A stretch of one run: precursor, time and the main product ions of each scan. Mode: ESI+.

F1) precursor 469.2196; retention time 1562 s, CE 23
55.975/2808
74.972/2416
85.955/2559
376.442/2412
469.221/10000

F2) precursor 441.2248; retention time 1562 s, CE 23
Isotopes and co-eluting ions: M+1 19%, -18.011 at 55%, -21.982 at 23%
58.064/8594
62.025/8560
83.008/8774
136.935/8428
352.303/10000

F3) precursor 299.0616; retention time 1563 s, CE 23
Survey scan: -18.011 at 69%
72.089/7311
85.965/7311
87.035/7588
88.010/6698
102.113/7651
202.910/7852
246.850/8559
263.097/9543
271.750/7609
299.062/10000

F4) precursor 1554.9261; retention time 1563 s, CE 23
383.529/7896
397.300/7397
414.017/7754
498.456/9419
666.027/7729
831.752/8052
1076.766/8120
1155.946/9175
1499.575/10000

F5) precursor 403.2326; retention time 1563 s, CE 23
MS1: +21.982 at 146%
57.022/6260
98.052/7256
152.099/5596
205.023/10000
228.934/6353

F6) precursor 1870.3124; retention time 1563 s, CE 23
170.454/6460
202.066/10000
327.025/7349
343.049/7607
373.033/7090
462.965/6953
536.296/6694
569.662/8501
708.616/7300
749.365/9644
905.764/6992

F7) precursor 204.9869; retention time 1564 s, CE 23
88.978/1995
137.036/927
156.033/882
167.889/789
195.039/887
202.089/1516
204.987/10000

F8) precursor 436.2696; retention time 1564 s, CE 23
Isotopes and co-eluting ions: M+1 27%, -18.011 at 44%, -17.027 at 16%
64.960/4951
67.972/5449
144.095/5474
197.885/6084
202.089/10000
214.964/5527
243.013/7363
348.958/5532
375.191/5845

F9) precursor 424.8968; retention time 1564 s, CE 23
103.977/7137
114.855/10000
119.082/6912
154.125/7780
198.097/8224
275.213/7846

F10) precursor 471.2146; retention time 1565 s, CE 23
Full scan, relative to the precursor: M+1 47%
51.899/1880
59.954/1732
75.872/2045
82.084/1912
426.069/1931
456.043/2009
471.213/10000

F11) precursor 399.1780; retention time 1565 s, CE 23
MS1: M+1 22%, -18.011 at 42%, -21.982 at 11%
86.955/225
126.826/229
309.246/230
399.178/10000

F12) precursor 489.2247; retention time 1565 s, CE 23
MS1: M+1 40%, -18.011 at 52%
83.918/720
97.911/876
241.133/747
269.745/792
489.224/10000

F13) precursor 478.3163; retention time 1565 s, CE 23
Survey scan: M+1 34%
69.015/8569
79.065/9819
184.800/10000
257.154/9780
303.903/9697
430.677/9058
462.688/9019

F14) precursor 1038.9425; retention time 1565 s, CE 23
117.146/8604
135.300/10000
153.397/8403
867.211/8403

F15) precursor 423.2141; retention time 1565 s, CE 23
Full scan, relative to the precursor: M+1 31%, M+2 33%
90.983/823
163.013/716
327.214/836
412.424/776
423.215/10000

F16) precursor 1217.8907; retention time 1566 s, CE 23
144.090/9375
181.092/7578
338.281/8579
709.676/8613
850.340/10000

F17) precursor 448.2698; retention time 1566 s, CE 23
157.007/7251
175.993/7485
258.098/10000
347.367/8208

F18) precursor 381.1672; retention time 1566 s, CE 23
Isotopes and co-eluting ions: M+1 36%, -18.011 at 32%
92.120/682
123.162/585
186.887/578
283.999/522
310.754/536
381.167/10000

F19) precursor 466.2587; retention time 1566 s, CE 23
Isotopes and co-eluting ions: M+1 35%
60.075/8179
131.032/8853
163.914/10000
265.768/8608

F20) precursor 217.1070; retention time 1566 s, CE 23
69.955/1688
155.070/3333
217.107/10000

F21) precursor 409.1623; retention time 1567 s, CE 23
149.177/3467
164.069/3386
207.208/3271
255.252/3296
271.729/2986
409.162/10000

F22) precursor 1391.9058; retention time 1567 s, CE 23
149.962/8887
164.035/10000
187.959/7871
300.835/7173
363.391/8276
458.701/8164
567.518/7744
568.194/8730
764.775/8535
797.981/8882
809.002/9619
843.056/9404

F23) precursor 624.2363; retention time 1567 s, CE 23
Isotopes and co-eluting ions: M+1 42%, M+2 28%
90.977/7256
221.084/10000
221.929/8423
251.765/6318
262.067/6670
305.362/7100

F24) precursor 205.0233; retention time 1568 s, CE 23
67.065/1028
80.981/831
88.978/1088
112.940/798
149.024/781
161.124/753
205.023/10000

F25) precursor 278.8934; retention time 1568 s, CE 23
120.137/10000

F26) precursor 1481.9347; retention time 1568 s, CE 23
257.881/8306
334.315/7686
341.032/9194
344.037/8032
476.778/7700
527.955/8721
555.035/9170
575.715/9429
771.576/9478
1017.654/8496
1275.703/10000

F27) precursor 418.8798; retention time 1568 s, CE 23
99.044/8325
150.967/7554
196.044/10000
276.042/7573
323.808/8369
324.083/8418

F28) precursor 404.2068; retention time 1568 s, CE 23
76.938/9600
97.897/8213
119.941/10000
121.151/8628
136.106/8540
217.786/8418
239.026/7998
256.184/8120
273.917/8398
279.958/8003
312.005/8867
359.844/9253

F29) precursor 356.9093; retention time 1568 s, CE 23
122.145/9185
274.315/10000
305.212/8693

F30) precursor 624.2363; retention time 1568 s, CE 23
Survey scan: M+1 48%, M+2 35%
75.105/6631
78.251/6768
84.706/6523
111.554/10000
123.737/7593
261.518/7349
265.495/6616
294.303/7314

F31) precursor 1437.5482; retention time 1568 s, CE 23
242.142/8555
359.917/9912
521.983/9121
857.798/8872
1295.451/10000

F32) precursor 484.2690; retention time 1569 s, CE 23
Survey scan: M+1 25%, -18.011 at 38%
60.016/7065
80.911/7783
98.946/7690
121.144/8296
159.842/7036
209.191/7876
340.060/7769
484.276/10000

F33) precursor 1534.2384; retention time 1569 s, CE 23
171.319/8115
205.228/8418
220.637/7759
432.211/8779
674.336/8428
680.662/9360
1135.307/10000

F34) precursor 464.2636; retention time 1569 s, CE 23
78.888/8696
95.889/7837
136.088/8667
198.908/8369
255.002/8481
271.239/7876
289.170/10000
376.257/8306

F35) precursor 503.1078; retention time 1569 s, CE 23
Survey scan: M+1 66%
76.914/2454
98.115/2137
266.174/2367
281.051/4705
299.061/10000
349.680/2358
359.030/2866
377.056/2246
415.036/3481
419.074/2485

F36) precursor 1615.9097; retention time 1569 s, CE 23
187.721/8071
273.556/9609
390.903/9331
553.084/8896
1228.320/10000

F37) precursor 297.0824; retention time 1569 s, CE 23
53.042/10000
96.050/8593
261.069/8335
270.227/7986

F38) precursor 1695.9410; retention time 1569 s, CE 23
154.357/7490
157.668/7451
179.752/7441
185.688/7886
199.500/7222
210.204/8247
566.018/9419
633.157/7881
649.687/7969
745.163/9019
864.196/8130
987.448/10000
1152.255/9458

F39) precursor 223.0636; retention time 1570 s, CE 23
56.293/1206
77.662/1237
84.559/1094
92.468/1256
92.794/1137
172.380/1165
203.624/1193
223.064/10000

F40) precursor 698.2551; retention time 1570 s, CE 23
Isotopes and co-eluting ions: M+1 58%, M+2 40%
123.109/5103
131.972/5137
155.879/5640
219.750/5054
221.083/5151
239.095/9297
295.102/10000
373.140/5581
377.223/5049
425.701/5386

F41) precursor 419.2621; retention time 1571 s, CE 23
77.892/8672
195.973/7485
211.069/8022
211.259/7979
249.802/7778
290.321/8770
301.146/8120
301.868/9062
312.669/8848
321.745/8301
350.894/10000
377.430/8198

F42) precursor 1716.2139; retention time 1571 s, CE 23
161.160/8408
209.272/8794
216.115/9043
227.306/7759
392.441/9053
808.617/7773
923.468/7710
976.791/8301
1585.289/10000

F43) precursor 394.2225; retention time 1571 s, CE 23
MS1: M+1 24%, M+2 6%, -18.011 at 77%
269.275/9886
280.309/9974
294.758/10000

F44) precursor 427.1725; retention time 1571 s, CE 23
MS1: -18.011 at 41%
125.927/1860
159.010/1882
179.868/1595
233.257/1819
427.173/10000

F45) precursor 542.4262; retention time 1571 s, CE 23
57.522/8647
62.471/9429
81.314/7915
95.977/8550
98.189/9512
180.660/8794
261.691/9800
273.809/8691
293.354/10000

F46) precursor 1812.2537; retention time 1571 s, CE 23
247.248/8604
274.068/7690
594.541/8711
652.769/10000
772.517/8516
1013.206/8633
1101.602/8931
1212.547/9526

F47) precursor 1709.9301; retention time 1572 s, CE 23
152.081/8066
225.145/7563
228.078/8877
247.091/8188
250.501/9121
291.145/8696
326.679/10000
368.659/7729
862.143/7793
1068.606/8120
1174.984/9551
1183.212/8735

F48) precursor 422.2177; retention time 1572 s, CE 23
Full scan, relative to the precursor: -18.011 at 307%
52.911/8213
327.025/10000
351.798/8403
356.035/7886

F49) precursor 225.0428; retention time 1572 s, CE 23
191.817/2673
210.923/3433
225.043/10000

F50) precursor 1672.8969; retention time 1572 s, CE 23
182.949/9648
203.498/10000
450.467/8994
524.038/9678
861.612/8857
1064.008/9028

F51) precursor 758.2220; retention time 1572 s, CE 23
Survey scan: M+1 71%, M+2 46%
149.045/836
167.055/1030
202.066/765
221.084/1276
225.043/671
239.094/2252
281.050/2529
295.104/919
299.062/10000
299.082/744
341.018/974
355.070/3198
359.028/3242
415.037/3423
429.089/4365
503.106/4895
546.823/486
735.911/493

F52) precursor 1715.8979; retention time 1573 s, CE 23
203.086/10000
214.491/2048
256.739/1698
291.216/2522
305.808/2067
317.084/1979
321.679/2025
331.590/1825
389.186/1954
405.948/1886
436.564/1931
506.500/1934
516.937/2002
534.772/2404
1363.044/2332
1595.943/2598

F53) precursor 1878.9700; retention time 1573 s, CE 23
180.851/7100
190.960/7178
193.128/7075
208.149/7310
210.388/6455
234.144/6509
293.643/5815
690.681/6382
738.461/6963
818.371/7168
1034.345/10000
1462.428/7500

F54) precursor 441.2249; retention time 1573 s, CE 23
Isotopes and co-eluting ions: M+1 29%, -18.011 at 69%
53.046/451
65.896/410
153.044/461
188.232/522
202.066/761
226.799/478
227.904/443
256.953/463
305.157/471
379.130/432
441.225/10000

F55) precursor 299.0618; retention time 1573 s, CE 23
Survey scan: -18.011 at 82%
102.042/7147
138.012/6429
145.902/8080
167.080/7592
169.188/6555
225.127/6639
299.062/10000

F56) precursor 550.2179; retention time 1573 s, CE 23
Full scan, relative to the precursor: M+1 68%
62.908/8916
64.958/8955
71.956/8745
111.861/9092
120.845/8794
184.064/10000
274.290/9194
294.691/8999
309.139/9697
338.886/8970
363.823/8799
517.941/9102

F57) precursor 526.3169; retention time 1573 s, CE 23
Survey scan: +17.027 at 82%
67.018/9312
138.071/9585
167.907/9780
268.099/8110
268.900/8408
346.417/9771
500.933/10000

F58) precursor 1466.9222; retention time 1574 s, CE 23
170.971/8130
199.182/9092
298.781/8989
345.066/9004
475.687/8896
513.503/7832
522.878/8315
547.200/10000
555.417/8735
626.091/8823

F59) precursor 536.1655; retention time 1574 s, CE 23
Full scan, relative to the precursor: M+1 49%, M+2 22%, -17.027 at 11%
167.916/2129
281.051/3174
299.062/10000
320.742/1807
405.091/1963
415.037/2947
502.000/2402
503.107/2505

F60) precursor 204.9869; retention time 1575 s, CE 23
88.978/1924
204.987/10000

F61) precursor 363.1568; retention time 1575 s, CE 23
233.055/4084
287.972/2197
332.229/1952
363.157/10000

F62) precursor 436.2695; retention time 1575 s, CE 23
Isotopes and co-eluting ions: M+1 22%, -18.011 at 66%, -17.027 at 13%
50.308/8545
51.174/7402
55.137/7227
55.734/7451
58.904/7998
59.234/7529
59.516/7646
59.615/7769
64.645/10000
74.870/8218
134.649/7754

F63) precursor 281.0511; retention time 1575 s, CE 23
54.034/8297
57.601/9068
79.616/10000
90.608/8573
274.835/8850

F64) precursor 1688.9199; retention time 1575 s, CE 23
157.467/8115
242.380/7300
257.963/7441
277.529/10000
305.387/8950
461.428/9062
714.319/8379
1310.763/8037

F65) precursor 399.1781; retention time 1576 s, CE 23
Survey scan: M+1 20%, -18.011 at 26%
62.025/234
113.896/237
141.122/283
188.081/211
230.039/212
298.082/193
311.316/204
399.178/10000

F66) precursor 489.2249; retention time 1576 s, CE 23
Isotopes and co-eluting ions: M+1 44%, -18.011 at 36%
108.106/539
185.887/608
328.399/682
427.259/589
463.548/786
489.225/10000

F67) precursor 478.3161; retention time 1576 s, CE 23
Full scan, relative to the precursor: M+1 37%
77.052/7207
113.925/7407
238.988/6987
248.791/7925
278.862/10000
279.175/8008

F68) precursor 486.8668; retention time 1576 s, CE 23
53.624/8242
56.137/7412
57.048/8604
62.806/10000
65.777/7725
66.330/8892
67.185/8999
103.381/7910
122.596/7939
129.753/8892
171.577/7910
187.686/9712
292.792/8228

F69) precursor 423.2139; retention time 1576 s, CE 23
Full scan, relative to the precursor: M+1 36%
100.915/613
121.989/792
423.214/10000

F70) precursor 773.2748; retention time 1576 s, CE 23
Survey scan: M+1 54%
88.978/10000
151.882/9468
155.132/8354
184.110/8311
308.330/7900
391.787/7979
728.633/9346

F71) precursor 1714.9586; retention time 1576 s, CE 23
168.046/5303
181.264/6318
202.066/8345
202.089/10000
204.468/5220
208.480/5088
232.571/5190
238.820/5347
339.719/5283
1103.120/5630
1289.734/5840
1292.889/5703
1347.742/5210
1421.509/7002

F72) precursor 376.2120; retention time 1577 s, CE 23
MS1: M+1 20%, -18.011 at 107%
94.976/8218
103.545/10000
114.174/9019
154.450/8828
160.850/8003
298.539/9658
313.152/9038

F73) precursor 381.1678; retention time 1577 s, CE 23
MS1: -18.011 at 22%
70.049/584
91.024/534
106.856/518
109.052/546
180.951/612
286.194/527
327.924/498
381.167/10000

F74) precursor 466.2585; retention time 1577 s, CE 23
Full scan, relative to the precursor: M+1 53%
50.465/9238
59.498/8809
66.355/8398
70.156/10000
71.110/9214
350.289/8770
358.607/9341

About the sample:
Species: Homo sapiens
MS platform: Thermo Orbitrap Exploris 240
Run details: material: cultured fibroblast cells; treatment: mock infection; strain: HFF-hTERT fibroblasts; time: 72 hours post infection; sample source: Primary human fibroblast cells (HFF); infection status: Uninfected
Data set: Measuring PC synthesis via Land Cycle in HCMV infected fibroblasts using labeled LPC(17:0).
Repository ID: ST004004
